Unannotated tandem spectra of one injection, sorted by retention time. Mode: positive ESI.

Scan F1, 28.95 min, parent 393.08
133.0860|9
149.0233|100
150.0266|12
167.0342|6
195.1227|11
227.2004|78
228.2040|10
262.1773|9
269.0328|5
281.1714|4
313.2034|5
353.2008|4
365.0620|6
391.3007|5

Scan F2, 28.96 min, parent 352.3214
57.0707|39
67.0550|49
69.0706|43
71.0863|31
81.0705|92
83.0861|47
95.0860|100
97.1017|30
109.1015|62
121.1014|25
123.1170|31
135.1171|19
293.1781|24
311.1890|59

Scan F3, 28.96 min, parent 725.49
309.2026|65
313.2001|45
374.3026|52
389.2505|81
441.2969|71
447.2929|100
505.3346|88
521.3067|50
563.3765|81
621.4192|82
637.3912|51
679.4612|69
723.4696|79
725.4954|88

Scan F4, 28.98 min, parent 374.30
195.0836|6
283.2635|6
285.0093|14
285.1732|18
286.0099|22
287.0070|20
295.1932|6
303.1841|18
313.2048|29
314.2089|6
331.2152|17
343.0807|16
358.1041|9
374.3024|100

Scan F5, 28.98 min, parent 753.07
389.2503|59
413.2656|100
414.2687|46
447.2923|78
463.2664|42
505.3345|73
521.3075|40
563.3769|72
621.4189|68
637.3916|41
679.4600|64
695.4333|38
737.5034|54
751.4641|55

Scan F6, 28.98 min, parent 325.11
95.0859|3
98.9846|100
149.0233|6
174.9920|17
285.1734|2
299.1896|2
303.1837|2
323.1819|2

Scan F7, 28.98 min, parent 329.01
98.9846|100
174.9921|11
176.9890|4
217.0473|12
285.1731|5
295.1923|3
303.1840|5
311.1877|3
313.2044|15

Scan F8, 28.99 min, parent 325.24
95.0859|3
98.9846|100
123.1170|3
149.0231|7
174.9920|15
285.1735|5
299.1894|2
303.1835|5

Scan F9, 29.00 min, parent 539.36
227.2005|100
228.2039|13
253.1408|28
254.1442|4
255.2320|3
309.2033|27
310.2066|6
313.2031|3
461.2875|4

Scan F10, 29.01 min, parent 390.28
149.0233|100
150.0267|9
167.0340|8
223.0635|10
225.0426|10
227.2005|14
231.0538|21
249.0641|9
285.0096|15
299.0615|9
299.1889|8
355.0699|13
356.0701|7
388.2849|7

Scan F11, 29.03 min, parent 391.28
149.0234|100
150.0267|9
167.0340|8
195.0839|7
225.0424|6
227.2005|12
231.0540|13
249.0643|7
262.1776|6
299.1894|5
313.2056|6
355.0710|5
356.0692|5
357.0683|5

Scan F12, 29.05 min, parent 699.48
227.2007|6
231.0539|4
309.2033|18
310.2071|4
313.2039|3
329.1709|4
360.3233|100
361.3267|31
362.3303|5
393.2974|12
413.2658|15
414.2692|4
621.4098|3
699.4839|43

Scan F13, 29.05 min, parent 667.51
217.0472|10
283.2629|10
309.2034|5
311.1892|4
311.2942|11
313.2039|4
321.2089|5
329.1719|100
330.1754|24
331.1785|4
331.2214|6
339.2195|10
360.3235|5
665.4205|8

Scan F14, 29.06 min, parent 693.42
250.1776|6
309.2032|8
309.2782|6
311.2937|4
313.2044|6
321.2087|4
329.1713|4
339.2203|7
358.3069|5
393.2989|5
394.2997|10
632.5320|6
691.4575|12
693.4174|100

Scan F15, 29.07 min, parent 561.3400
172.0946|2
253.1408|14
254.1444|3
309.2032|10
310.2054|1
311.1868|1
313.2021|1
321.2082|1
329.1718|5
330.1743|1
339.2201|2
445.3129|3
559.3804|10
561.3383|100

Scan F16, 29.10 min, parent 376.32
135.1168|5
227.2004|8
245.0696|17
255.2317|5
263.0797|11
285.1736|8
303.1853|12
313.2055|6
314.2078|7
331.2147|6
333.2480|9
374.1307|5
374.3025|89
376.3178|100

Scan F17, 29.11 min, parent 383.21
293.1781|42
294.1817|6
295.1922|16
311.1890|92
312.1926|16
313.2043|100
321.2091|18
329.1989|7
331.2150|55
339.2199|36
340.2225|7
341.2356|18
366.3728|6
383.2043|6

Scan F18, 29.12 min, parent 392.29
149.0233|100
150.0266|10
167.0337|6
195.0838|5
195.1226|4
196.0915|4
227.2005|22
231.0530|4
262.1776|5
303.1837|4
313.2050|5
355.0704|4
357.0676|4
390.2990|10

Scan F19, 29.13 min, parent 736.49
233.1740|15
309.1995|12
313.2058|9
376.3221|9
394.2996|11
401.2643|11
401.3418|35
463.2656|7
521.3057|10
579.3513|11
637.3914|10
695.4401|10
720.6003|13
736.4860|100

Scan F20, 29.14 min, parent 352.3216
57.0707|38
67.0550|46
69.0706|42
71.0863|30
81.0705|89
83.0861|41
95.0861|100
97.1017|28
109.1016|54
123.1171|30
135.1170|19
227.2002|38
293.1784|19
311.1888|46

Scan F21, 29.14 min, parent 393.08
133.0861|5
149.0234|100
150.0268|11
167.0340|6
195.0835|3
195.1227|6
227.2005|24
231.0527|4
262.1780|4
285.1718|4
303.1841|4
313.2027|6
331.2151|4
366.2664|3

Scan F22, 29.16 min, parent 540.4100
211.0941|2
227.2005|100
228.2039|16
253.1409|48
254.1443|8
309.2034|42
310.2066|10
313.2052|3
394.2987|4
461.2886|5

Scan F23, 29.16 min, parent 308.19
146.9960|2
149.0232|100
150.0266|10
165.0069|3
177.0544|17
191.0226|4
197.0784|2
237.0286|2

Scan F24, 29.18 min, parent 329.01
95.0861|2
98.9847|100
174.9921|10
176.9888|3
217.0472|12
285.1733|5
295.1924|2
303.1838|4
311.1899|2
313.2045|13

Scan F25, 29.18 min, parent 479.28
172.0941|2
227.2005|100
228.2038|16
253.1405|4
299.0619|2
309.2031|2
313.2041|2
401.2910|4
479.2772|13

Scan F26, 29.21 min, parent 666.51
217.0473|10
283.2628|7
309.2033|4
309.2778|3
311.1898|4
311.2938|7
321.2098|6
329.1721|100
330.1754|21
331.2207|3
339.2200|9
360.3239|3
447.2924|2
664.4044|3

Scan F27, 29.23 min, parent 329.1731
57.0708|4
69.0705|2
71.0863|4
81.0706|2
95.0861|3
98.9847|100
109.1017|2
174.9919|2
217.0478|3
285.1735|3
303.1838|4
311.1897|2
313.2044|12

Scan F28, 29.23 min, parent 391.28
149.0233|100
150.0267|10
167.0339|7
195.0838|6
196.0915|5
225.0426|5
227.2003|13
231.0538|15
249.0639|6
262.1774|6
313.2051|6
355.0697|5
356.0697|5
357.0680|5

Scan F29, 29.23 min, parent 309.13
95.0859|3
97.1017|2
135.0442|3
146.9964|3
149.0233|100
150.0267|12
161.0957|3
165.0070|3
177.0546|18
178.0580|2
191.0226|5
197.0786|4
293.1783|3
309.1307|12

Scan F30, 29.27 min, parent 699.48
227.1990|3
231.0527|3
309.2032|15
313.2031|3
329.1727|3
360.3233|100
361.3267|31
362.3315|5
393.2975|9
394.3011|3
413.2661|14
414.2681|4
621.4153|3
699.4847|32

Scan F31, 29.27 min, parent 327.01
98.9846|100
174.9921|10
217.0475|12
311.1885|3

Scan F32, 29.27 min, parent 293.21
146.9738|40
148.9895|88
161.9971|50
163.9765|74
165.9923|81
175.9766|81
189.9922|43
192.0078|79
204.0087|42
204.0443|48
205.0163|54
217.9867|50
219.0340|32
220.0029|100

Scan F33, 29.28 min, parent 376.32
109.1013|6
203.0223|6
227.2003|7
245.0701|21
263.0794|11
285.1736|12
287.0075|7
303.1840|10
313.2041|11
314.2085|9
331.2159|5
333.2486|11
374.3024|100
376.3181|94

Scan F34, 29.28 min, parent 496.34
157.0838|2
184.0734|42
185.0771|2
227.2005|100
228.2038|15
394.2993|3
409.2909|2
410.2711|10
411.2758|3
417.2612|2
478.3286|3

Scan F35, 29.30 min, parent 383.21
293.1783|39
294.1812|8
295.1931|18
311.1889|81
312.1920|13
313.2045|100
321.2090|15
329.2000|7
331.2150|47
339.2201|34
340.2227|6
341.2352|17
366.3726|9
381.2576|6

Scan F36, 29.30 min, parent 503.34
117.0914|8
120.0809|5
133.0861|5
194.1061|5
223.1271|7
231.0532|5
252.1483|6
313.2038|5
339.2199|6
341.2366|6
394.2989|7
445.2309|7
501.3390|100
503.3466|13

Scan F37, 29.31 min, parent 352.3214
57.0707|35
67.0550|49
69.0706|41
71.0863|26
81.0705|88
83.0862|42
89.0603|20
95.0861|100
97.1017|29
109.1015|59
121.1014|21
123.1171|27
227.2004|23
311.1889|46

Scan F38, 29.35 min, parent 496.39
157.0838|3
184.0733|63
185.0772|4
227.2004|100
228.2039|16
309.2034|3
313.2032|2
394.2988|4
409.2933|3
410.2704|13
411.2754|4
417.2617|3
478.3292|5
479.3401|3

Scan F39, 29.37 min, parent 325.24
95.0860|3
98.9846|100
109.1014|2
149.0233|11
161.0959|2
174.9921|17
177.0547|4
285.1731|4
299.1891|2
303.1836|4
317.2000|2

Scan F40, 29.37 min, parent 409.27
135.1171|4
149.0233|11
227.2004|39
228.2038|7
250.1776|21
251.0222|11
266.1724|4
269.0331|17
311.1892|7
313.2046|8
319.1940|13
321.2093|50
337.2053|9
339.2202|100

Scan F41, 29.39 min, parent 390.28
129.0547|7
149.0234|100
150.0267|8
167.0339|7
227.2004|13
231.0539|16
249.0645|8
285.0095|9
299.1892|5
313.2046|5
317.1988|5
355.0697|8
356.0701|5
388.2823|6

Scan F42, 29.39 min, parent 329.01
98.9847|100
174.9921|11
176.9891|4
217.0477|9
285.1732|4
295.1925|2
303.1842|3
311.1895|3
313.2047|14
327.2526|5

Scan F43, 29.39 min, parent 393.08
133.0861|5
149.0234|100
150.0268|10
167.0342|6
173.1329|4
195.1227|7
227.2005|20
262.1773|6
281.1725|4
309.2032|4
313.2055|5
331.2165|4
353.2000|4
365.0623|4

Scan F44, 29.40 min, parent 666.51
217.0472|11
283.2630|6
309.2035|5
311.1892|3
311.2938|6
313.2030|2
321.2094|3
329.1721|100
330.1753|21
331.1783|2
331.2212|3
339.2203|7
360.3233|3
664.4059|3

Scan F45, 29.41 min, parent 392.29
133.0862|4
149.0234|100
150.0267|10
167.0342|6
195.0834|4
195.1221|4
227.2004|18
231.0538|4
262.1775|6
269.0322|4
281.1718|4
313.2052|5
331.2149|4
390.2992|11

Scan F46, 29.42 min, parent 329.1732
57.0708|3
69.0707|2
71.0863|2
81.0705|2
98.9847|100
174.9922|2
217.0478|2
285.1737|3
295.1925|2
303.1838|4
311.1886|3
313.2046|12

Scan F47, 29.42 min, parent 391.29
149.0233|100
150.0266|8
167.0337|7
195.0838|4
227.2006|11
231.0537|10
249.0640|4
262.1776|4
286.0094|3
287.0073|3
299.1886|4
313.2054|5
317.1981|4
356.0706|3

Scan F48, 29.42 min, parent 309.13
97.1016|3
135.0440|4
135.1168|3
146.9964|2
149.0233|100
150.0267|11
161.0959|4
165.0068|3
177.0546|15
191.0224|4
197.0781|5
250.1773|3
293.1790|4
309.1309|19

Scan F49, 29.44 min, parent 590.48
172.0943|2
175.0964|3
211.0943|4
253.1409|100
254.1442|15
254.2470|3
309.2036|18
310.2068|4
321.2097|2
335.1886|2
338.3420|3
339.2198|5
353.1989|3
394.2993|3

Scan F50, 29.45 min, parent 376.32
173.1325|3
203.0225|7
231.0543|7
245.0693|14
263.0802|9
285.1736|8
303.1848|11
313.2043|8
314.2080|9
332.2184|3
333.2485|3
374.1314|3
374.3028|100
376.3182|93

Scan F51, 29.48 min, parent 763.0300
227.2003|41
233.1749|37
360.3241|54
374.3027|100
376.3203|37
405.2244|34
463.2667|66
521.3091|77
579.3506|80
637.3931|77
695.4349|78
753.4763|65
761.3736|33
761.4888|34

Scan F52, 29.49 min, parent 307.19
149.0233|100
150.0266|9
157.0859|2
158.0890|3
177.0546|17
178.0577|2
191.0223|3
197.0786|3
305.1555|2

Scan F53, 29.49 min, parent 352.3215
57.0707|35
67.0550|52
69.0706|44
71.0863|31
81.0705|95
83.0862|41
89.0603|25
95.0861|100
97.1017|34
109.1015|65
121.1014|21
123.1171|27
135.1169|17
311.1889|40

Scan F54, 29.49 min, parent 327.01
98.9847|100
174.9921|13
176.9892|3
217.0474|15
311.1901|3

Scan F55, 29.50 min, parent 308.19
146.9963|2
149.0233|100
150.0266|10
165.0072|2
177.0546|16
191.0223|4
197.0784|3

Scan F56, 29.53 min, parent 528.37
194.1065|36
223.1272|52
227.2005|35
252.1478|52
281.1684|34
309.2036|40
319.1954|27
389.2504|38
394.2991|100
395.3022|35
437.2026|38
447.2932|44
471.2487|42
505.3337|39

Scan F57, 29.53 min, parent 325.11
95.0859|3
97.1016|2
98.9847|100
109.1018|3
121.1014|2
149.0233|8
161.0959|2
174.9921|17
177.9918|2
285.1729|4
297.1736|2
299.1899|3
303.1844|4
317.1993|2

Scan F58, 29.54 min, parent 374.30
245.0698|7
285.0090|15
285.1731|14
286.0100|29
287.0069|25
295.1925|8
303.1837|14
313.2045|39
314.2088|9
331.2145|22
333.2500|11
343.0802|13
358.1054|7
374.3025|100

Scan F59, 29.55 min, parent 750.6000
231.0538|4
233.1745|5
301.1410|19
313.2044|4
321.2089|4
339.2206|5
341.2376|3
394.3000|9
396.4202|10
411.2509|5
413.2661|100
414.2693|29
415.2755|6
465.3723|6

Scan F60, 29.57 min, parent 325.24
95.0860|4
97.1018|2
98.9847|100
149.0232|14
161.0959|2
174.9921|16
177.0549|4
177.9923|2
285.1730|3
297.1735|2
299.1897|3
303.1844|3
317.1999|2
325.2352|2

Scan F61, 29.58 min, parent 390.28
111.0444|5
129.0548|7
149.0234|100
150.0266|7
167.0340|7
227.2005|14
231.0539|16
249.0643|7
285.0096|9
299.1891|6
313.2043|5
317.1995|5
355.0697|7
356.0694|4

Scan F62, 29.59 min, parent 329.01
95.0861|2
98.9846|100
174.9921|10
176.9893|4
217.0472|14
285.1737|5
295.1924|4
303.1839|4
311.1886|4
313.2043|21

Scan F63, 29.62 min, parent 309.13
95.0862|2
135.0440|3
149.0233|100
150.0266|11
161.0956|2
165.0074|2
177.0546|14
191.0225|3
197.0781|4
250.1770|2
293.1783|2
309.1307|20

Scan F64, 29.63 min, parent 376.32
173.1325|9
203.0217|3
231.0537|4
245.0695|18
263.0797|10
285.1732|9
303.1831|6
309.2031|3
313.2049|7
314.2083|8
331.2133|3
333.2479|6
374.3026|100
376.3181|79

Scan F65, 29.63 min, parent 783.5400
389.2500|63
447.2915|90
463.2659|43
505.3344|90
521.3083|47
563.3764|100
579.3505|49
621.4173|78
637.3891|60
679.4618|87
695.4363|48
737.4996|73
753.4802|52
783.5297|78

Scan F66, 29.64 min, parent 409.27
149.0234|12
206.1511|5
227.2005|54
228.2042|9
250.1776|17
251.0222|12
269.0330|17
311.1891|6
313.2038|7
319.1933|12
321.2094|44
337.2037|8
339.2203|100
357.2308|5

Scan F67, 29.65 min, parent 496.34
157.0840|4
184.0734|100
185.0767|6
227.2005|63
228.2038|10
309.2034|6
313.2055|4
381.2769|4
394.2993|7
409.2957|10
410.2701|31
411.2746|8
478.3291|7
496.3329|15

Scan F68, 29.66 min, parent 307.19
149.0233|100
150.0265|10
157.0859|3
158.0892|2
177.0545|17
191.0226|2
197.0782|2
305.1559|2

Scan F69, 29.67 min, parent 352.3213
57.0707|36
67.0550|49
69.0706|43
71.0863|28
81.0705|92
83.0861|44
95.0860|100
97.1017|37
109.1015|55
121.1014|23
123.1170|27
135.1169|17
293.1785|21
311.1889|49

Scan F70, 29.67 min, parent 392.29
133.0858|3
149.0234|100
150.0267|11
167.0339|7
173.1325|6
195.1227|3
227.2003|16
231.0540|3
262.1778|4
269.0339|3
281.1718|3
313.2054|5
331.2154|3
390.2988|8

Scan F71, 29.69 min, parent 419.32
132.1020|22
135.0029|19
149.0233|100
185.0809|17
231.0533|15
285.1730|25
303.1845|23
311.1907|14
313.2042|39
331.2146|21
333.2504|13
341.2679|17
360.3235|40
417.2101|15

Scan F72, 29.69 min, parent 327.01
95.0861|2
98.9846|100
174.9922|12
176.9890|2
217.0475|12
303.1852|2
311.1888|4

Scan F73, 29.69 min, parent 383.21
293.1783|37
294.1815|6
295.1931|18
297.1726|5
311.1890|73
312.1920|14
313.2045|100
321.2092|16
329.2004|7
331.2151|45
339.2203|32
340.2225|7
341.2354|17
366.3728|9

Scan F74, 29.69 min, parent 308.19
149.0233|100
150.0267|10
177.0545|15
178.0582|2
191.0222|2
197.0779|2

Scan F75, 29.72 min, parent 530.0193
117.0913|43
175.1329|23
194.1057|24
203.1110|31
223.1271|33
252.1479|36
281.1686|21
309.2032|39
389.2510|39
405.2156|22
447.2927|49
463.2617|20
505.3338|38
530.0165|100

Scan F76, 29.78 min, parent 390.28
129.0547|6
149.0233|100
150.0265|7
167.0338|7
173.1324|5
227.2003|19
231.0537|16
249.0641|6
285.0091|7
299.1891|6
313.2036|5
317.1983|5
355.0699|6
388.2832|5

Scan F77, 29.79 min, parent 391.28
149.0233|100
150.0267|8
167.0339|8
173.1327|5
227.2005|19
231.0536|13
249.0643|6
286.0098|5
287.0085|4
299.1888|6
313.2043|4
317.1991|5
356.0700|4
357.0680|4

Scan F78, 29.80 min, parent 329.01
95.0861|2
98.9846|100
174.9921|10
176.9892|4
217.0473|12
285.1737|4
295.1926|3
303.1834|3
311.1897|3
312.3246|2
313.2044|15

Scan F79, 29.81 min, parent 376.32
109.1014|6
173.1324|13
203.0222|7
231.0538|7
245.0693|18
263.0800|8
285.1733|11
303.1840|12
313.2039|12
314.2085|7
317.2005|6
333.2478|10
374.3025|94
376.3179|100

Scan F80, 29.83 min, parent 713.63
199.1692|6
250.1778|5
255.2320|5
313.2048|5
329.1721|4
374.3030|95
375.2513|7
375.3063|31
376.3181|100
377.3217|25
413.2657|4
425.2147|8
429.2592|5
711.4248|5

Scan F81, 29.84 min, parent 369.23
111.0444|11
129.0547|15
231.0538|22
249.0645|10
268.2632|33
268.9777|12
285.0093|100
299.0614|8
299.1890|11
309.2037|8
311.1890|8
317.1997|8
339.2201|10
355.0696|21

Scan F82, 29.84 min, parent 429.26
231.0535|26
299.1886|23
309.2781|26
311.1915|21
311.2938|100
312.2973|23
313.2041|37
317.1994|23
324.3254|30
329.1749|20
331.2142|20
339.2203|31
341.2361|39
427.3016|45

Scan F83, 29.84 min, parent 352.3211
57.0707|34
67.0550|51
69.0706|43
71.0863|30
81.0705|92
83.0861|41
89.0603|18
95.0861|100
97.1017|33
109.1015|63
121.1014|22
123.1171|29
293.1782|19
311.1891|43

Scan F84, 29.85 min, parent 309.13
97.1016|2
131.0016|2
135.0440|3
146.9963|4
149.0233|100
150.0267|12
161.0959|3
165.0069|3
177.0546|15
178.0582|2
197.0782|3
309.1312|7

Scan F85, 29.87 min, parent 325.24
95.0860|4
98.9846|100
109.1016|3
123.1171|2
135.1167|2
149.0233|10
161.0955|3
174.9921|15
177.0545|3
285.1724|4
299.1879|3
303.1838|4
307.1917|2

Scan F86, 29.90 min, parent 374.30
173.1322|9
195.0837|8
245.0692|7
285.0085|15
285.1732|13
286.0097|25
287.0067|25
303.1846|13
313.2042|36
331.2148|18
333.2504|7
343.0816|11
358.1044|7
374.3025|100

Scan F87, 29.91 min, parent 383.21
231.0536|7
293.1783|35
295.1931|20
311.1889|77
312.1919|14
313.2045|100
321.2091|16
324.3250|6
331.2151|46
339.2200|34
340.2223|6
341.2357|16
366.3720|9
381.2576|7

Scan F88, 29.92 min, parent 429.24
231.0537|26
249.0642|15
299.1886|16
309.2786|27
311.2939|100
312.2975|19
313.2043|24
317.1993|14
324.3259|24
329.1753|20
331.2145|17
339.2205|26
341.2360|38
427.3017|45

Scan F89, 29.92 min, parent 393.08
133.0860|4
149.0233|100
150.0266|11
167.0340|6
173.1325|10
195.1226|5
227.2004|48
228.2036|9
231.0537|3
262.1770|3
269.0324|3
281.1719|3
313.2056|5
366.2684|3

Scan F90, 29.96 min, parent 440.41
133.0861|13
283.2629|32
300.2896|20
309.2032|13
313.2038|10
321.2091|12
329.1716|17
339.2204|26
340.3207|100
341.3242|28
394.2999|26
410.2729|16
422.2934|10
440.4096|72

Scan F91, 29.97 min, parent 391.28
149.0233|100
150.0267|10
167.0338|7
173.1325|12
227.2004|85
228.2038|14
231.0538|12
249.0640|5
251.0227|3
262.1777|3
269.0330|3
299.1889|4
313.2050|5
329.1704|3

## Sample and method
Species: Theonella swinhoei
Instrument: Q Exactive
Preparation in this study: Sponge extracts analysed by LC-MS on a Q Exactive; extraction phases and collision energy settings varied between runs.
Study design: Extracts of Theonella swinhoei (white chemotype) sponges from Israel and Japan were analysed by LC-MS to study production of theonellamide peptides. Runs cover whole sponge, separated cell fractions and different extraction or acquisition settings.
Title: Theonella swinhoei (white chemotype)
